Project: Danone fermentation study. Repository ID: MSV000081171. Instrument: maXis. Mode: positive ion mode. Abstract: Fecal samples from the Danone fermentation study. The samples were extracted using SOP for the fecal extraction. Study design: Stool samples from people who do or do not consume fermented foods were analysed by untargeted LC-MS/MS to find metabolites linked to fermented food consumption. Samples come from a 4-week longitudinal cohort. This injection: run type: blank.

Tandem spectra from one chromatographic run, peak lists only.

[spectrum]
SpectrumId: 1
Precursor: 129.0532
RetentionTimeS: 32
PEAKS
129.052: 100
114.044: 28
126.055: 15
84.047: 7
87.997: 6
81.072: 6
111.081: 3

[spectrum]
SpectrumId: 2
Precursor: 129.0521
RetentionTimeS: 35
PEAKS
129.054: 100
118.018: 11
114.045: 10
82.059: 8
81.032: 7
111.079: 6
78.013: 5

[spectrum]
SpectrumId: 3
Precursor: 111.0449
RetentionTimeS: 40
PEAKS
111.045: 100
96.011: 33
87.004: 27
97.010: 18
99.014: 4

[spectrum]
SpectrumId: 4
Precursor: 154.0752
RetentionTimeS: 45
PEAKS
136.041: 100
154.076: 74
114.045: 40
134.061: 33
105.038: 24
81.072: 14
118.094: 12
134.099: 10
151.005: 8
113.987: 8
111.035: 7
124.999: 7
139.010: 7
99.006: 7
106.042: 7
93.070: 7
104.031: 7
151.030: 7
152.038: 7
129.976: 6
108.959: 6
116.002: 5

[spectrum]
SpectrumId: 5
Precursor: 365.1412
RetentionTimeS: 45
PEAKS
365.136: 100
231.168: 11
211.003: 8
148.065: 7
296.039: 6
178.058: 6
243.099: 5
320.863: 5
229.156: 5
181.044: 5
188.053: 4
118.065: 4
220.981: 4
233.080: 4
236.013: 4
167.048: 4
209.017: 4
230.142: 4
324.073: 4
345.058: 4
132.102: 4
150.065: 4

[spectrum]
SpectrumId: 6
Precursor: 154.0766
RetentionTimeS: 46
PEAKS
154.076: 100
136.040: 63
134.061: 34
114.043: 27
144.023: 16
105.037: 15
125.057: 12
109.061: 12
137.043: 11
151.026: 8
131.019: 6
132.990: 6
85.061: 6
118.097: 6
115.925: 5
133.018: 5
148.975: 5
81.071: 4
113.966: 4
131.975: 4
148.989: 4

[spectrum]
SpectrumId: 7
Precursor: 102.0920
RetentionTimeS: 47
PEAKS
102.092: 100
88.024: 29
97.029: 27
89.024: 13
84.083: 8

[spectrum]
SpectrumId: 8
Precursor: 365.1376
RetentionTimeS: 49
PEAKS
365.137: 100
252.070: 10
332.053: 6
293.167: 5
326.020: 5
205.026: 5
264.122: 5
120.082: 4
295.040: 4
79.053: 4
176.040: 4
159.051: 4
159.074: 4
324.991: 4
363.084: 4
268.930: 3
142.049: 3
231.073: 3
347.156: 3
150.061: 3
186.038: 3
236.094: 3

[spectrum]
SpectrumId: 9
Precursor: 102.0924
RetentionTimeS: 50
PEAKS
102.092: 100
97.031: 26
88.024: 8
79.021: 7
99.025: 7
84.081: 6
88.110: 5
78.931: 4

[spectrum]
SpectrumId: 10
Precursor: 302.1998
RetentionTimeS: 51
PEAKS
102.094: 100
187.114: 71
213.158: 65
123.119: 63
209.083: 50
102.080: 41
130.065: 40
101.058: 38
283.141: 37
132.085: 35
255.169: 35
199.098: 34
277.035: 34
275.077: 33
223.064: 32
229.917: 32
261.044: 32
239.057: 30
105.057: 28
200.088: 28
300.230: 28
131.000: 27

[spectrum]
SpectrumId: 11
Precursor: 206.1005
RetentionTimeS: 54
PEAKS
188.071: 100
146.060: 36
144.080: 11
189.075: 11
118.065: 9
143.074: 7
159.093: 6
170.063: 6
132.080: 5
142.067: 5

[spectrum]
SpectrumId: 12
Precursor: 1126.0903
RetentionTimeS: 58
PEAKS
205.097: 100
188.071: 62
922.009: 49
923.017: 17
206.106: 14
790.998: 14
189.072: 13
375.237: 12
159.095: 10
753.497: 10
654.199: 10
170.059: 10
842.352: 10
389.047: 8
413.101: 8
729.257: 8
848.068: 8
854.352: 8
566.228: 8
607.001: 8
981.506: 8
414.950: 7
